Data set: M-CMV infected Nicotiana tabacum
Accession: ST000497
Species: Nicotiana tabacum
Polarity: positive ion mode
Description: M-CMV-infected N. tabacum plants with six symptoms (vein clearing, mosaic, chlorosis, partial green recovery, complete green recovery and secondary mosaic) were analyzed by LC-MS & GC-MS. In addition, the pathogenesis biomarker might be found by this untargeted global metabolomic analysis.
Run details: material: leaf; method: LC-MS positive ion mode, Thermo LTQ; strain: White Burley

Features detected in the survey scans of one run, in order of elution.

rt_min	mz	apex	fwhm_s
5.52	798.6	1.8e4	7
5.52	639.6	1.5e4	3
5.52	857.6	1.4e4	4
5.52	383.7	1.1e4	4
5.52	658.8	9.3e3	5
5.53	539.6	5.5e4	2
5.53	534.3	3.6e4	3
5.53	685.7	2.5e4	5
5.53	565.3	2.5e4	3
5.53	932.8	1.9e4	8
5.53	652.5	1.7e4	3
5.53	635.7	1.6e4	3
5.53	767.7	1.6e4	4
5.53	977.9	1.4e4	6
5.53	603.6	1.4e4	5
5.53	582.9	1.3e4	3
5.53	843.0	1.3e4	4
5.53	985.4	1.1e4	6
5.53	433.5	1.0e4	4
5.53	691.7	5.6e4	3
5.53	906.9	5.5e4	6
5.53	672.2	4.4e4	2
5.53	905.9	4.1e4	7
5.53	718.4	3.9e4	3
5.53	160.6	3.7e4	2
5.53	881.7	2.5e4	8
5.53	879.8	2.5e4	3
5.53	371.3	2.1e4	4
5.53	502.5	1.7e4	2
5.53	546.5	1.7e4	2
5.53	463.5	1.6e4	2
5.53	507.5	1.6e4	3
5.53	590.7	1.6e4	5
5.53	859.6	1.4e4	5
5.53	904.7	1.3e4	4
5.53	876.9	1.3e4	5
5.53	683.6	1.3e4	10
5.53	951.8	1.2e4	2
5.53	619.8	1.2e4	4
5.53	810.9	1.2e4	5
5.53	929.1	1.1e4	6
5.53	690.9	1.1e4	3
5.53	552.7	1.0e4	4
5.53	980.6	9.6e3	4
5.54	324.4	5.6e4	2
5.54	370.2	4.6e4	2
5.54	375.5	3.2e4	4
5.54	715.9	2.7e4	7
5.54	867.3	2.6e4	5
5.54	376.5	2.6e4	3
5.54	95.4	2.5e4	2
5.54	319.3	2.1e4	3
5.54	810.5	2.0e4	4
5.54	756.2	2.0e4	2
5.54	641.8	1.7e4	7
5.54	916.5	1.5e4	4
5.54	414.5	1.3e4	3
5.54	948.0	9.3e3	4
5.54	580.8	9.1e3	4
5.55	815.8	3.4e4	4
5.55	542.6	3.4e4	1
5.55	328.4	1.9e4	9
5.55	419.3	1.8e4	3
5.55	431.5	1.5e4	7
5.55	478.6	1.5e4	3
5.55	104.1	1.5e4	15
5.55	402.5	1.2e4	7
5.55	930.1	1.1e4	5
5.55	842.6	1.1e4	10
5.55	982.3	9.9e3	3
5.55	225.2	9.3e3	15
5.55	166.1	9.1e3	14
5.55	237.2	9.0e3	13
5.55	284.7	8.8e3	2
5.55	599.5	4.6e4	2
5.55	604.6	2.9e4	3
5.55	288.2	2.8e4	3
5.55	623.6	2.4e4	6
5.55	609.6	2.3e4	5
5.55	401.5	2.2e4	1
5.55	838.7	2.0e4	5
5.55	172.1	2.0e4	2
5.55	627.3	1.9e4	3
5.55	771.5	1.6e4	6
5.55	686.6	1.6e4	7
5.55	823.7	1.5e4	3
5.55	684.6	1.5e4	6
5.55	425.4	1.5e4	3
5.55	697.8	1.5e4	3
5.55	399.6	1.4e4	10
5.55	421.7	1.3e4	4
5.55	566.7	1.3e4	2
5.55	420.4	1.2e4	5
5.55	216.3	1.2e4	9
5.55	368.7	1.1e4	5
5.55	587.4	1.1e4	8
5.55	578.7	1.1e4	3
5.55	950.6	1.0e4	5
5.55	567.6	9.6e3	4
5.55	168.3	9.2e3	4
5.55	188.2	9.0e3	4
5.55	984.3	8.8e3	11
5.55	465.5	8.8e3	4
5.56	958.5	4.8e4	5
5.56	761.7	2.8e4	4
5.56	374.4	2.7e4	3
5.56	631.7	2.6e4	7
5.56	864.4	2.0e4	3
5.56	836.7	1.7e4	2
5.56	228.2	1.3e4	6
5.56	957.8	1.3e4	4
5.56	883.8	1.3e4	7
5.56	116.0	1.1e4	7
5.56	657.6	1.0e4	6
5.56	897.9	1.0e4	3
5.56	682.0	8.8e3	3
5.57	164.2	2.7e4	13
5.57	834.6	1.9e4	5
5.57	749.7	1.7e4	3
5.57	344.3	1.2e4	4
5.57	103.1	1.0e4	6
5.57	669.7	9.5e3	7
5.57	581.3	9.4e3	2
5.57	359.4	8.8e3	9
5.58	986.9	1.6e4	10
5.58	747.7	1.1e4	11
5.58	118.2	1.1e4	13
5.58	517.5	1.1e4	5
5.58	719.8	2.6e4	6
5.58	901.8	1.9e4	8
5.58	624.8	1.7e4	5
5.58	209.2	1.7e4	6
5.58	924.7	1.7e4	16
5.58	283.3	1.5e4	6
5.58	685.1	1.5e4	4
5.58	652.1	1.5e4	3
5.58	346.5	1.4e4	4
5.58	434.5	1.4e4	3
5.58	833.8	1.4e4	6
5.58	663.7	1.3e4	7
5.58	607.5	1.3e4	5
5.58	951.5	1.1e4	3
5.58	930.9	1.0e4	8
5.58	914.8	9.4e3	9
5.59	762.3	2.9e4	6
5.59	738.8	2.8e4	4
5.59	295.0	2.6e4	7
5.59	795.7	1.8e4	10
5.59	980.3	1.3e4	3
5.59	242.4	1.2e4	3
5.59	611.6	1.1e4	5
5.59	193.1	1.1e4	17
5.59	900.3	1.1e4	2
5.59	174.1	1.0e4	7
5.60	90.9	4.6e4	16
5.60	493.9	4.2e4	2
5.60	843.8	4.1e4	3
5.60	705.8	3.2e4	7
5.60	729.7	2.1e4	6
5.60	158.3	1.8e4	7
5.60	606.7	1.7e4	4
5.60	255.3	1.7e4	2
5.60	640.7	1.2e4	5
5.60	688.6	1.1e4	4
5.60	972.3	1.1e4	10
5.60	725.0	9.5e3	4
5.60	613.3	9.3e3	4
5.60	315.3	3.4e4	3
5.60	331.6	3.3e4	2
5.60	712.5	3.0e4	3
5.60	338.4	2.3e4	3
5.60	496.1	1.8e4	2
5.60	627.4	1.6e4	3
5.60	644.6	1.5e4	1
5.60	953.9	1.5e4	6
5.60	605.8	1.4e4	4
5.60	919.9	1.4e4	9
5.60	643.0	1.2e4	7
5.60	805.9	1.1e4	11
5.60	523.7	1.1e4	2
5.60	854.8	1.0e4	15
5.61	337.4	5.4e4	2
5.61	849.9	2.3e4	4
5.61	789.9	2.1e4	3
5.61	788.9	2.0e4	3
5.61	903.9	1.8e4	7
5.61	730.6	1.8e4	9
5.61	733.5	1.6e4	3
5.61	226.4	1.6e4	10
5.61	625.6	1.4e4	2
5.61	809.8	1.4e4	3
5.61	880.4	1.3e4	6
5.61	477.5	1.2e4	12
5.61	930.5	1.1e4	11
5.61	998.5	1.1e4	6
5.61	462.4	9.5e3	9
5.61	945.4	9.3e3	5
5.62	308.2	5.5e4	2
5.62	863.8	3.8e4	3
5.62	864.9	3.6e4	4
5.62	861.6	3.5e4	2
5.62	313.4	3.1e4	2
5.62	820.8	2.9e4	7
5.62	798.6	2.9e4	9
5.62	882.7	2.6e4	9
5.62	824.6	2.5e4	2
5.62	831.8	2.5e4	2
5.62	626.5	2.5e4	4
5.62	327.4	2.4e4	3
5.62	468.6	2.4e4	1
5.62	786.6	2.3e4	5
5.62	424.4	2.3e4	6
5.62	725.8	2.0e4	4
5.62	860.5	2.0e4	2
5.62	827.5	1.9e4	4
5.62	931.9	1.8e4	6
5.62	469.6	1.5e4	4
5.62	423.5	1.4e4	6
5.62	856.5	1.4e4	4
5.62	512.6	1.4e4	2
5.62	961.0	1.4e4	3
5.62	259.2	1.3e4	3
5.62	498.5	1.3e4	3
5.62	463.2	1.3e4	2
5.62	977.4	1.3e4	3
5.62	746.8	1.3e4	8
5.62	987.6	1.2e4	7
5.62	858.7	1.1e4	11
5.62	482.6	1.1e4	7
5.62	929.7	1.1e4	5
5.62	943.5	1.0e4	6
5.62	253.3	9.3e3	13
5.63	829.8	4.2e4	3
5.63	380.4	3.8e4	3
5.63	991.8	3.4e4	3
5.63	429.5	2.4e4	2
5.63	122.1	2.1e4	11
5.63	454.5	1.5e4	3
5.63	586.5	1.4e4	9
5.63	655.7	1.3e4	4
5.63	218.2	1.0e4	20
5.63	955.8	1.0e4	7
5.63	292.3	5.3e4	2
5.63	336.4	3.7e4	3
5.63	341.5	3.3e4	1
5.63	297.4	3.2e4	2
5.63	385.5	3.0e4	2
5.63	335.5	1.8e4	5
5.63	941.0	9.0e3	4
5.63	950.6	8.9e3	6
5.64	159.0	4.0e4	15
5.64	330.3	3.5e4	4
5.64	728.5	2.6e4	7
5.64	803.8	2.5e4	11
5.64	343.5	1.8e4	7
5.64	935.8	1.5e4	10
5.64	407.4	1.3e4	11
5.64	707.9	1.3e4	6
5.64	920.9	9.9e3	8
5.64	267.3	9.6e3	5
5.65	731.8	4.8e4	2
5.65	443.6	3.1e4	4
5.65	705.3	1.1e4	3
5.66	270.4	4.7e4	1
5.66	350.3	4.3e4	3
5.66	346.1	4.2e4	4
5.66	743.7	4.0e4	3
5.66	355.5	3.0e4	5
5.66	738.2	2.2e4	4
5.66	522.6	1.7e4	7
5.66	794.6	1.4e4	6
5.66	216.3	1.4e4	4
5.66	763.2	1.3e4	6
5.66	727.6	1.3e4	9
5.66	940.1	1.0e4	3
5.66	658.8	9.7e3	8
5.66	499.0	9.3e3	3
5.66	874.9	5.2e4	9
5.66	744.7	3.2e4	3
5.66	351.4	2.6e4	8
5.66	394.4	2.4e4	6
5.66	294.7	2.4e4	4
5.66	378.5	2.1e4	1
5.66	726.9	2.1e4	4
5.66	742.9	1.7e4	3
5.66	925.8	1.6e4	10
5.66	610.4	1.6e4	9
5.66	984.0	1.3e4	5
5.66	356.5	1.2e4	6
5.66	570.7	1.0e4	8
5.67	346.3	4.0e4	7
5.67	880.0	2.2e4	7
5.67	836.5	1.8e4	9
5.67	339.4	1.6e4	2
5.67	284.5	1.0e4	6
5.67	692.4	9.5e3	6
5.68	200.3	1.9e4	4
5.68	335.4	1.5e4	6
5.68	928.2	1.4e4	5
5.68	753.8	1.4e4	4
5.68	856.7	1.2e4	6
5.68	752.4	1.1e4	5
5.69	757.7	3.8e4	5
5.69	839.8	2.2e4	4
5.69	101.1	2.1e4	8
5.69	417.5	1.9e4	2
5.69	984.8	1.8e4	6
5.69	883.6	1.7e4	9
5.69	861.0	1.7e4	3
5.69	841.7	1.4e4	16
5.69	385.5	1.4e4	3
5.69	696.4	1.3e4	3
5.69	654.8	1.2e4	7
5.69	390.6	1.2e4	3
5.69	853.8	1.1e4	4
5.69	657.7	1.1e4	4
5.69	640.7	1.1e4	2
5.69	579.1	1.1e4	8
5.69	665.8	9.7e3	3
5.69	323.4	3.0e4	3
5.69	122.8	2.9e4	12
5.69	165.1	2.1e4	4
5.69	349.5	2.1e4	4
5.69	896.8	2.1e4	4
5.69	97.8	2.0e4	14
5.69	835.7	1.9e4	9
5.69	903.9	1.9e4	4
5.69	862.0	1.8e4	4
5.69	869.8	1.8e4	8
5.69	857.7	1.7e4	6
5.69	90.1	1.5e4	6
5.69	669.9	1.4e4	2
5.69	82.9	1.4e4	14
5.69	719.7	1.4e4	3
5.69	179.3	1.2e4	5
5.69	693.6	1.1e4	8
5.69	690.6	1.0e4	4
5.69	725.0	1.0e4	2
5.69	231.3	9.8e3	4
5.69	369.3	9.6e3	3
5.69	569.6	9.4e3	4
5.70	161.0	5.6e4	26
5.70	300.5	4.1e4	3
5.70	322.4	3.7e4	3
5.70	227.1	2.9e4	18
5.70	233.3	2.9e4	2
5.70	780.2	2.7e4	3
5.70	381.5	2.7e4	2
5.70	800.7	1.9e4	5
5.70	912.8	1.8e4	10
5.70	851.9	1.6e4	7
5.70	215.2	1.5e4	5
5.70	474.5	1.4e4	1
5.70	714.5	1.4e4	5
5.70	403.5	1.2e4	3
5.70	760.6	1.1e4	7
5.70	465.6	1.0e4	4
5.70	958.8	9.2e3	6
5.70	235.2	9.0e3	7
5.71	749.6	1.2e4	5
5.72	599.6	3.3e4	5
5.72	882.4	2.5e4	9
5.72	923.7	2.4e4	14
5.72	946.0	1.9e4	3
5.72	427.6	1.8e4	3
5.72	347.3	1.6e4	7
5.72	983.0	1.6e4	5
5.72	806.8	1.6e4	4
5.72	921.6	1.5e4	4
5.72	936.7	1.3e4	6
5.72	860.5	1.1e4	3
5.72	608.5	1.0e4	3
5.72	810.9	9.7e3	11
5.72	697.9	9.5e3	3
5.72	722.8	5.0e4	12
5.72	824.6	4.8e4	3
5.72	911.8	4.2e4	9
5.72	881.9	3.3e4	3
5.72	761.8	2.7e4	5
5.72	946.6	2.3e4	6
5.72	817.8	1.9e4	4
5.72	838.8	1.9e4	11
5.72	901.4	1.8e4	4
5.72	617.7	1.7e4	5
5.72	877.0	1.4e4	5
5.72	954.8	1.4e4	7
5.72	717.6	1.3e4	8
5.72	365.5	1.2e4	12
5.72	938.1	1.1e4	4
5.72	767.2	9.7e3	2
5.73	317.4	4.1e4	2
5.73	288.7	3.6e4	3
5.73	334.3	3.0e4	1
5.73	880.9	2.2e4	11
5.73	613.6	2.1e4	8
5.73	448.3	1.7e4	4
5.73	691.2	1.3e4	3
5.73	845.5	1.3e4	5
5.73	643.6	1.1e4	3
5.73	653.7	1.1e4	8
